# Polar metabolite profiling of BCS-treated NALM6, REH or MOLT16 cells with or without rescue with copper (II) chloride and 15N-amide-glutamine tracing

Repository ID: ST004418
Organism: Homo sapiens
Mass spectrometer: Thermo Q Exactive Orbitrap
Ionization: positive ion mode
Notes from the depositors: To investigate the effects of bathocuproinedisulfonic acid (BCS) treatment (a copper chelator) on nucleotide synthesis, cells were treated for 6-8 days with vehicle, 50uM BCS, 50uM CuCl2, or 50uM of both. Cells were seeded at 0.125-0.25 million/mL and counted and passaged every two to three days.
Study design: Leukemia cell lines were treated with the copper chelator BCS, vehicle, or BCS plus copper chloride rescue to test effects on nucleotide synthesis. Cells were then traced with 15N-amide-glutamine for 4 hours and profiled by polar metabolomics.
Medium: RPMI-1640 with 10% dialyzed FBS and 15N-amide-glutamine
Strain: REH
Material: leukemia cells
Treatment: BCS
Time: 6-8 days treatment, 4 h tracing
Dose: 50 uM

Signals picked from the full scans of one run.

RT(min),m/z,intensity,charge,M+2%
5.20,157.061,1.4e6,-,-
5.22,239.066,6.1e6,1,-
5.22,112.087,1.3e6,-,-
5.22,140.082,1.3e6,-,-
5.22,204.087,1.2e6,-,-
5.22,113.071,1.0e6,-,-
5.25,173.092,8.4e6,1,3
5.25,364.988,2.0e6,-,-
5.25,89.997,1.2e6,-,-
5.27,129.066,1.0e6,-,-
5.27,367.004,9.6e5,1,-
5.30,111.055,1.2e6,-,-
5.35,255.043,9.5e6,-,-
5.39,86.097,3.2e6,-,-
5.42,132.102,1.6e7,-,-
5.44,139.119,6.9e6,-,-
5.44,378.967,1.9e6,-,-
5.44,413.982,1.1e6,-,-
5.44,413.976,9.5e5,-,-
5.59,414.005,1.2e8,1,8
5.59,809.975,2.5e7,1,23
5.64,192.087,3.1e6,1,-
5.64,215.067,1.0e6,-,-
5.68,204.123,1.7e6,1,-
5.71,287.086,2.6e6,1,-
5.73,415.097,9.8e6,1,3
5.73,438.059,3.1e6,1,3
5.73,431.092,2.0e6,1,-
5.78,301.048,4.8e6,1,5
5.83,284.069,3.7e6,1,4
5.85,98.071,8.4e6,-,-
5.85,86.097,7.2e6,1,-
5.85,418.960,6.2e6,1,7
5.85,814.930,5.2e6,1,22
5.85,126.103,1.0e6,-,-
5.88,132.102,2.9e7,1,1
5.88,139.119,1.3e7,-,-
5.88,92.110,2.6e6,-,-
5.88,118.086,1.9e6,1,-
5.93,263.075,1.5e6,1,-
5.95,283.037,1.0e6,-,-
6.00,85.076,2.6e6,1,-
6.05,140.082,1.2e6,-,-
6.07,168.012,1.1e6,1,-
6.17,139.119,4.4e6,-,-
6.19,188.071,3.1e6,1,12
6.19,231.097,1.8e6,-,-
6.22,150.059,8.8e6,-,-
6.22,203.103,7.9e6,1,28
6.27,85.076,3.4e6,-,-
6.29,156.072,1.5e7,-,-
6.29,150.059,9.8e6,1,5
6.29,133.032,3.5e6,1,5
6.29,192.051,9.8e5,1,-
6.31,120.066,1.1e7,-,-
6.31,138.049,4.9e6,-,-
6.31,90.055,1.7e6,-,-
6.39,150.059,7.7e6,-,-
6.39,90.055,1.6e6,-,-
6.44,102.055,1.3e7,-,-
6.46,222.097,1.5e6,1,-
6.48,101.071,1.8e6,-,-
6.48,112.087,1.4e6,-,-
6.51,141.066,4.5e6,1,-
6.51,85.076,3.9e6,1,-
6.51,159.077,3.7e6,1,-
6.51,232.081,2.0e6,-,-
6.51,214.071,1.5e6,1,-
6.51,126.103,1.4e6,-,-
6.63,98.071,9.8e6,1,-
6.75,146.118,7.7e6,1,-
6.90,124.087,6.6e7,1,-
6.95,85.076,3.7e6,-,-
7.07,158.154,1.8e6,1,-
7.12,120.066,3.6e7,1,-
7.12,122.085,3.1e6,-,-
7.22,120.066,3.5e7,-,-
7.22,118.086,3.1e6,1,-
7.22,124.100,1.8e6,-,-
7.25,157.061,6.7e6,1,-
7.25,287.086,2.7e6,1,-
7.27,70.065,2.2e6,1,-
7.27,245.076,1.4e6,1,-
7.29,116.071,8.2e7,1,-
7.29,122.085,1.2e7,-,-
7.29,257.076,9.9e6,1,-
7.29,275.087,9.9e6,1,2
7.29,194.049,4.2e6,1,4
7.29,139.050,3.7e6,1,-
7.29,276.070,3.4e6,1,9
7.29,303.081,2.7e6,1,-
7.29,167.082,1.9e6,1,-
7.29,387.102,1.6e6,1,-
7.29,273.071,1.5e6,-,-
7.29,192.051,1.3e6,-,-
7.29,244.081,1.3e6,1,11
7.29,127.050,1.2e6,-,-
7.29,176.038,9.8e5,-,-
7.34,229.082,1.0e6,1,-
7.37,85.076,1.2e7,-,-
7.37,126.103,1.6e6,-,-
7.37,103.087,1.6e6,-,-
7.37,128.118,1.3e6,-,-
7.37,284.069,1.2e6,-,-
7.37,87.092,1.2e6,-,-
7.37,119.082,1.2e6,-,-
7.37,101.071,1.1e6,-,-
7.37,112.087,1.1e6,-,-
7.39,163.098,1.6e6,1,-
7.42,125.090,7.1e6,1,-
7.47,378.138,3.2e6,1,3
7.47,117.075,1.7e6,-,-
7.47,247.092,1.6e6,-,-
7.47,382.133,1.5e6,1,-
7.49,263.075,1.8e7,1,-
7.49,256.092,1.5e7,1,1
7.49,245.065,6.3e6,1,2
7.49,136.076,2.6e6,-,-
7.49,145.100,2.2e6,-,-
7.49,212.103,1.8e6,1,-
7.49,165.055,1.7e6,1,-
7.49,285.057,1.2e6,-,-
7.52,85.076,9.0e6,-,-
7.52,182.081,6.0e6,1,-
7.52,174.085,1.8e6,-,-
7.52,103.087,1.3e6,-,-
7.52,119.082,1.1e6,-,-
7.52,128.118,9.5e5,-,-
7.54,192.109,7.0e6,-,-
7.54,122.085,3.6e6,-,-
7.56,124.087,1.5e8,1,-
7.56,98.071,3.8e7,1,-
7.56,100.063,3.2e6,-,-
7.56,99.079,3.0e6,-,-
7.56,81.045,2.4e6,-,-
7.56,145.100,1.9e6,-,-
7.56,153.077,1.6e6,-,-
7.56,125.084,1.6e6,1,-
7.56,83.060,1.4e6,-,-
7.56,85.040,1.4e6,-,-
7.56,167.093,1.1e6,-,-
7.56,123.079,1.0e6,-,-
7.59,179.093,2.7e6,1,-
7.59,137.082,1.2e6,1,-
7.59,196.120,1.1e6,-,-
7.59,178.109,1.1e6,-,-
7.61,120.066,1.4e7,-,-
7.64,189.087,3.1e6,-,-
7.64,171.077,1.4e6,1,-
7.74,162.113,5.0e6,1,-
7.74,100.063,1.7e6,-,-
7.76,122.081,4.1e6,1,27
7.76,140.082,2.3e6,-,-
7.76,74.097,1.0e6,-,-
7.79,191.103,9.5e5,-,-
7.81,146.118,2.4e6,1,-
7.81,156.029,1.6e6,1,-
7.86,137.082,1.2e6,-,-
7.91,98.071,2.5e7,-,-
7.91,274.103,4.3e6,1,-
7.91,85.076,3.1e6,-,-
7.91,229.081,1.1e6,-,-
7.99,166.053,2.2e6,-,-
8.01,230.027,1.7e6,1,-
8.03,250.105,4.9e6,1,6
8.03,99.079,2.0e6,-,-
8.03,149.082,1.2e6,1,-
8.03,404.128,1.2e6,1,-
8.06,329.060,2.6e6,1,-
8.06,261.107,1.3e6,1,-
8.06,219.097,1.0e6,-,-
8.13,166.053,7.1e6,1,-
8.13,125.090,6.5e6,-,-
8.13,102.055,2.7e6,-,-
8.23,203.067,7.1e7,1,1
8.23,185.056,2.8e7,1,1
8.23,306.128,2.5e7,1,15
8.23,167.045,1.3e7,1,-
8.23,137.035,1.1e7,1,-
8.23,250.091,5.3e6,-,-
8.23,155.045,4.1e6,1,-
8.23,178.071,3.8e6,1,-
8.23,204.087,3.4e6,1,-
8.23,125.091,2.7e6,-,-
8.23,247.092,2.4e6,1,-
8.23,187.072,2.2e6,1,-
8.23,344.089,1.8e6,1,-
8.23,232.081,1.5e6,-,-
8.23,260.076,1.3e6,1,-
8.23,139.050,1.3e6,-,-
8.23,249.107,1.3e6,-,-
8.23,162.076,1.2e6,-,-
8.23,225.048,1.2e6,-,-
8.23,190.035,1.1e6,-,-
8.23,214.071,1.1e6,-,-
8.23,235.092,1.1e6,-,-
8.23,84.044,9.9e5,-,-
8.26,319.004,4.4e6,1,9
8.26,323.011,3.6e6,1,8
8.26,217.082,3.3e6,-,-
